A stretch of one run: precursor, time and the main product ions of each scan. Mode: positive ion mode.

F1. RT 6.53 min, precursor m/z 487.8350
89.0608: 999
111.1158: 140
133.0862: 915
144.0747: 244
155.1000: 170
160.0798: 121
166.0910: 217
169.1976: 145
177.1138: 344
188.1027: 155
199.1274: 194
210.1177: 209
232.1295: 244
239.1480: 224
257.2608: 182
384.7494: 116
395.2267: 288
479.3203: 236
479.8181: 221
481.2649: 153
485.2865: 212
485.3585: 197

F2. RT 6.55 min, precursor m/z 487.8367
85.1046: 277
89.0604: 802
117.0910: 281
133.0859: 999
147.0781: 233
155.1004: 381
166.0877: 538
177.1159: 297
188.1030: 449
210.1189: 349
232.1347: 241
233.2336: 160
254.1434: 521
257.2520: 201
276.1487: 180
298.1667: 229
333.1859: 233
384.2393: 241
395.2324: 261
479.3239: 345
479.8244: 445
485.3561: 253

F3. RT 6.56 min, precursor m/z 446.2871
80.0567: 34
85.1034: 55
89.0608: 83
102.0739: 27
107.0891: 23
111.1158: 34
131.0737: 31
133.0854: 95
144.0776: 50
166.0901: 27
177.1161: 37
188.1005: 41
210.1167: 40
213.2197: 37
221.1401: 40
275.7747: 23
333.1836: 24
351.1956: 27
435.2944: 51
443.3394: 23
443.7936: 35
446.2872: 999

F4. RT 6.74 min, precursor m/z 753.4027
89.0618: 38
133.0872: 120
157.1222: 36
188.1006: 39
189.1284: 38
393.2852: 42
454.2918: 39
513.3072: 74
573.3474: 151
574.3417: 45
575.3545: 43
633.3611: 95
691.3907: 58
693.3843: 120
694.3766: 56
695.4020: 57
750.4190: 41
750.4894: 43
751.4167: 168
751.5183: 363
751.7705: 54
753.4039: 999

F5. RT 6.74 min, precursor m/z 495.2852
80.9481: 51
113.1342: 58
116.0828: 53
123.1171: 58
133.0822: 56
155.0968: 75
159.1207: 54
194.1538: 98
196.9543: 84
221.1360: 84
221.1902: 53
232.1291: 49
308.7307: 77
313.2191: 49
326.2834: 58
375.2528: 458
395.7196: 70
435.2703: 363
436.2753: 132
493.2966: 70
493.3288: 126
495.2909: 999

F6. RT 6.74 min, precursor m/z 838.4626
87.0449: 261
89.0585: 250
147.0813: 285
147.1148: 238
165.0905: 290
177.1682: 279
189.1422: 232
256.1553: 273
411.1703: 674
412.1657: 459
413.1661: 290
537.3480: 221
659.3837: 232
719.4068: 372
720.4292: 348
779.4203: 401
806.4276: 244
835.4495: 447
836.1484: 226
836.4480: 697
836.5189: 424
838.4656: 999

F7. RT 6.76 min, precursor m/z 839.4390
87.0469: 118
133.0849: 110
165.0905: 116
165.1270: 110
221.1444: 90
247.2113: 112
291.2336: 153
411.1725: 219
479.3295: 92
599.3514: 133
601.3467: 97
659.3737: 210
718.4247: 112
719.4011: 105
720.4052: 133
757.4496: 101
775.4362: 99
777.4452: 95
779.4335: 135
780.4240: 112
837.4512: 286
839.4480: 999

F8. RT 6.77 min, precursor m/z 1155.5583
195.1156: 96
207.1338: 59
273.1715: 91
426.2365: 56
436.3622: 56
594.3957: 96
615.3572: 72
632.7537: 65
795.4269: 77
853.4669: 58
915.4727: 98
916.4733: 82
975.5073: 61
1034.5531: 75
1035.5276: 72
1036.5499: 79
1095.5552: 152
1096.5457: 75
1142.8044: 58
1151.5975: 70
1153.5764: 364
1155.5579: 999

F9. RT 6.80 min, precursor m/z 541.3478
89.0588: 102
133.0862: 91
144.0754: 52
166.0899: 51
177.1120: 95
188.1019: 34
210.1175: 31
221.1120: 21
221.1407: 59
232.1296: 51
254.1417: 43
271.2636: 30
333.1945: 22
345.2506: 25
439.7439: 24
525.2930: 31
530.3552: 91
530.8567: 49
531.3588: 26
538.8701: 124
539.3679: 157
541.3477: 999

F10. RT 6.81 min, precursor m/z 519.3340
83.0867: 24
89.0610: 140
124.0802: 42
131.0697: 24
133.0863: 138
144.0781: 29
146.0945: 35
166.0916: 26
177.1116: 85
210.1197: 64
232.1300: 53
254.1477: 37
323.2304: 27
333.1848: 26
417.2402: 49
417.7478: 38
508.3457: 80
508.8445: 49
516.8187: 37
516.8594: 57
517.3631: 51
519.3336: 999

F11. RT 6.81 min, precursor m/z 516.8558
89.0592: 686
127.1521: 139
133.0861: 999
144.0773: 201
166.0942: 355
177.1125: 643
188.1022: 246
199.0918: 134
210.1222: 162
232.1323: 124
254.1431: 204
271.2625: 196
276.1569: 191
301.2158: 266
417.2395: 450
417.7386: 191
429.2829: 129
486.8326: 127
505.8639: 244
508.3454: 795
508.8498: 559
516.8539: 320

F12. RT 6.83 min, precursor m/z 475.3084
89.0602: 158
99.1185: 66
102.0694: 28
133.0852: 120
155.1000: 34
177.1111: 87
188.1033: 42
199.1265: 52
210.1149: 48
221.1397: 30
232.1335: 48
243.1514: 30
276.1571: 33
363.1641: 28
373.2121: 38
419.2364: 43
464.3210: 36
464.8142: 34
465.3163: 33
472.8298: 45
473.3314: 51
475.3070: 999

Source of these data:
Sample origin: Homo sapiens
Acquired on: maXis
Study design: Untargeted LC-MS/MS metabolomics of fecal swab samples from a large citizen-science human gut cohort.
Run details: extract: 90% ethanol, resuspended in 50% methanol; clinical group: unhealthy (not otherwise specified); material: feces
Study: AmericanGut3K dataset
